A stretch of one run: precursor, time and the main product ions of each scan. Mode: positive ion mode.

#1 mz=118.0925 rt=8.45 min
strong (>30%): 73.995 96.012 105.040 106.942 113.964
medium (5-30%): 100.906

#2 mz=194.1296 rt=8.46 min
strong (>30%): 107.048 135.044 192.139
medium (5-30%): 105.069 123.083 133.065 136.045 136.061 138.065 151.122

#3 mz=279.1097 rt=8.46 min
strong (>30%): 149.021 176.984 219.056
medium (5-30%): 121.029 158.975 197.008 201.043 205.014 219.071 227.133

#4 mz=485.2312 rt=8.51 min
strong (>30%): 132.038 192.075 270.181 286.882 303.117 342.963 360.137 387.210 403.090 415.225

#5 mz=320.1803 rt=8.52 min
strong (>30%): 148.063 191.117 226.896
medium (5-30%): 85.028 134.972 191.147 217.930 274.067 278.875 281.122

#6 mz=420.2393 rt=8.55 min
strong (>30%): 163.074 163.078 238.121 273.159 274.140 275.151
medium (5-30%): 131.069 144.080 166.066 246.093

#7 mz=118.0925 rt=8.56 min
strong (>30%): 76.876 91.060 106.959 108.038 114.047
medium (5-30%): 72.100

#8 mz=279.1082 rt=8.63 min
strong (>30%): 136.954 149.023 176.984 201.047 203.000
medium (5-30%): 118.944 149.035 171.036 177.985 219.055

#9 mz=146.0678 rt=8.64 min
strong (>30%): 118.066 118.078
medium (5-30%): 86.952 91.052 117.053 119.069 120.956 123.047 144.081 144.101

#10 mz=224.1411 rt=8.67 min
strong (>30%): 91.058 93.069 121.065 165.056
medium (5-30%): 92.056 94.075 120.058 142.099 166.062 198.100

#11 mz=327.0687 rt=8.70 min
strong (>30%): 227.827 288.985 305.063
medium (5-30%): 78.996 111.078 168.013 192.126 220.091 230.990 309.076

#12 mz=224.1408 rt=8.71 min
strong (>30%): 91.055 93.071 121.066 165.056
medium (5-30%): 92.057 95.051 119.048 120.055 163.037 222.115

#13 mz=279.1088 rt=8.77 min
strong (>30%): 149.024 176.986 219.060
medium (5-30%): 121.029 149.987 154.084 158.971 173.050 201.040 238.046

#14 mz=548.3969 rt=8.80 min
strong (>30%): 531.337
medium (5-30%): 133.087 187.132 249.170 275.186 434.222 464.007 505.872 532.326 532.348

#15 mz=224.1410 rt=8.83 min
strong (>30%): 91.054 93.070 121.067 165.056
medium (5-30%): 79.053 119.047 120.075 120.081 165.072 165.077

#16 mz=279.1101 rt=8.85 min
strong (>30%): 149.024 176.982 219.058
medium (5-30%): 95.006 135.944 158.974 159.974 177.014 201.045 215.023

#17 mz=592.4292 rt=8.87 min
strong (>30%): 575.366 576.369
medium (5-30%): 175.086 177.119 274.158 509.462 575.392 575.420 576.423 577.370

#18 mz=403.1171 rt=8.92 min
strong (>30%): 385.080
medium (5-30%): 91.041 92.051 179.051 219.871 240.075 296.078 313.106 345.089 386.104

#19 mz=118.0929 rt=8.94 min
strong (>30%): 71.934 72.940 100.941 105.041 108.919 114.047
medium (5-30%): 105.126

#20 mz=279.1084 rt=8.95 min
strong (>30%): 149.022 153.957 176.982 196.002 203.000 219.058
medium (5-30%): 121.028 135.949 173.056 177.982

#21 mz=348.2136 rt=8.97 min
strong (>30%): 202.124
medium (5-30%): 118.068 130.067 131.072 131.074 132.082 146.062 203.131 312.169 313.033

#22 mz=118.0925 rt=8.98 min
strong (>30%): 86.936 103.051 105.046 112.980
medium (5-30%): 102.072 111.987

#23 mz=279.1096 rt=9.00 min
strong (>30%): 149.024 173.052 176.985 177.983 183.038 191.009 201.046 203.006 205.013 219.056

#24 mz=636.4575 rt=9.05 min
strong (>30%): 619.391
medium (5-30%): 246.973 293.131 317.115 337.072 378.996 413.757 501.980 559.117 620.381

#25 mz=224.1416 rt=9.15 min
strong (>30%): 91.053 93.069 165.056
medium (5-30%): 119.048 121.064 121.074 147.086 166.054 169.034 224.143

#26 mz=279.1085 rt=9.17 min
strong (>30%): 149.023 176.984 179.003 219.064
medium (5-30%): 128.063 153.953 154.075 158.972 201.042 201.048

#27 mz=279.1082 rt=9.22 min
strong (>30%): 149.023 176.985 184.093 202.101 203.002
medium (5-30%): 149.035 177.979 183.034 219.056 219.066

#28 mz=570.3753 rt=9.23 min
strong (>30%): 184.074
medium (5-30%): 124.999 184.101 229.143 316.872 412.208 452.249 552.330
weak (<5%): 551.306 553.330

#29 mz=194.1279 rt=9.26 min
strong (>30%): 90.045 105.068 107.049 133.064 135.043 135.062 136.044
medium (5-30%): 79.056 105.043 134.086

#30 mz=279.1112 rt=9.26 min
strong (>30%): 148.989 149.027 176.986 177.987 203.001 219.057
medium (5-30%): 125.016 129.066 132.991 153.955

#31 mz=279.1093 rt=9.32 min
strong (>30%): 149.024 176.984 203.000 219.058
medium (5-30%): 118.943 136.949 162.969 201.049 201.053 220.059

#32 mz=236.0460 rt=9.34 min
strong (>30%): 125.003 130.087 155.014 166.998 176.982 178.066 193.036
medium (5-30%): 91.908 113.026 152.937

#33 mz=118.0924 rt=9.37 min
strong (>30%): 101.944 111.982 113.970 114.042 114.052 114.982 116.035

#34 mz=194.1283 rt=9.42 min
strong (>30%): 107.049 133.064 135.043
medium (5-30%): 105.069 108.064 110.910 119.081 136.053 149.968 194.128

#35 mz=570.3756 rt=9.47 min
strong (>30%): 104.107 184.074 412.213
medium (5-30%): 104.116 362.004 440.034 516.325 552.318 568.323 568.716

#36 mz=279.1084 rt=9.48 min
strong (>30%): 149.024 153.955 176.983 178.998
medium (5-30%): 118.944 148.989 154.964 177.985 201.042 219.056

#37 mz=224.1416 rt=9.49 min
strong (>30%): 91.055 93.070 121.065 165.056
medium (5-30%): 116.970 130.063 135.050 149.993 166.060 184.956

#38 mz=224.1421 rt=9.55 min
strong (>30%): 93.069 121.068 165.055
medium (5-30%): 79.055 89.034 91.053 103.054 107.070 121.077 177.077

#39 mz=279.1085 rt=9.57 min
strong (>30%): 149.022 176.990 203.001 219.055
medium (5-30%): 132.991 163.976 171.030 173.053 179.002 201.046

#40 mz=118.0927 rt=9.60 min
strong (>30%): 78.083 101.122 103.055 105.038 108.042 111.985 114.047
medium (5-30%): 86.986

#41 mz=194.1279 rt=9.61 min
strong (>30%): 107.047 135.044
medium (5-30%): 83.008 89.036 103.055 105.067 133.066 136.048 177.089 192.140

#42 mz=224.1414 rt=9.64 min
strong (>30%): 91.054 165.056
medium (5-30%): 90.073 91.065 93.070 119.048 120.056 149.024 153.032 166.055

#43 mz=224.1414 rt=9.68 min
strong (>30%): 91.056 93.070 121.064 165.057
medium (5-30%): 93.083 94.074 119.051 166.057 178.140 222.049

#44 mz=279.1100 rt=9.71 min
strong (>30%): 135.949 136.949 149.022 153.957 158.975 176.983 177.975 201.045 219.056
medium (5-30%): 171.034

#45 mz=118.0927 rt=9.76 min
strong (>30%): 97.018 118.096
medium (5-30%): 78.978 90.948 102.057 102.949 105.142 111.983 114.044

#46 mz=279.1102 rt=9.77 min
strong (>30%): 135.947 149.023 171.036 176.986 177.976 178.996 201.045 203.000 219.055
medium (5-30%): 194.990

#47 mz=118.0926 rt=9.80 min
strong (>30%): 85.007 102.053 103.053 106.928 106.939 108.027 108.914 114.982
medium (5-30%): 96.960

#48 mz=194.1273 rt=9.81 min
strong (>30%): 107.049 135.045
medium (5-30%): 77.041 91.053 105.071 108.054 111.081 136.047 169.993 192.138

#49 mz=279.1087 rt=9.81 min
strong (>30%): 118.943 135.943 136.953 149.024 176.985 179.001 201.040 219.055
medium (5-30%): 153.961 196.004

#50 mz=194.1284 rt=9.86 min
strong (>30%): 107.050 135.043 135.061
medium (5-30%): 82.036 89.039 90.047 105.071 133.063 136.047 155.977

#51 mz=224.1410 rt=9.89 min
strong (>30%): 93.068 121.066 165.056
medium (5-30%): 91.054 92.059 103.053 119.083 120.054 122.067 170.962

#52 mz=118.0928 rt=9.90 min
strong (>30%): 99.949 105.038 106.932 113.967

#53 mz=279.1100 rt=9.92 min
strong (>30%): 135.944 149.024 176.985 194.995 219.057
medium (5-30%): 121.027 130.983 148.989 162.970 198.011

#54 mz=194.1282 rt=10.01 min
strong (>30%): 107.049 133.062 135.045
medium (5-30%): 91.063 105.085 108.046 110.085 136.049 138.066 151.052

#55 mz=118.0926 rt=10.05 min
strong (>30%): 118.089
medium (5-30%): 94.010 103.055 113.970
weak (<5%): 112.866 115.966

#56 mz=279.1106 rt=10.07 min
strong (>30%): 149.024 153.955 158.974 176.986 219.054
medium (5-30%): 118.943 136.952 148.988 201.047 202.996

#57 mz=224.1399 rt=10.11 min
strong (>30%): 91.054 93.070 165.054
medium (5-30%): 91.062 92.058 103.055 121.064 163.038 165.078 202.917

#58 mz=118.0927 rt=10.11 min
strong (>30%): 102.926 103.039 105.038 107.032 110.988
medium (5-30%): 106.133

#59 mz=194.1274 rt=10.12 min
strong (>30%): 105.069 107.046 135.045
medium (5-30%): 102.946 108.051 114.120 133.064 134.993 136.050 171.032

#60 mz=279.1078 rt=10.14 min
strong (>30%): 149.023 153.956 176.984 219.056
medium (5-30%): 132.995 136.954 178.999 194.994 196.003 197.012
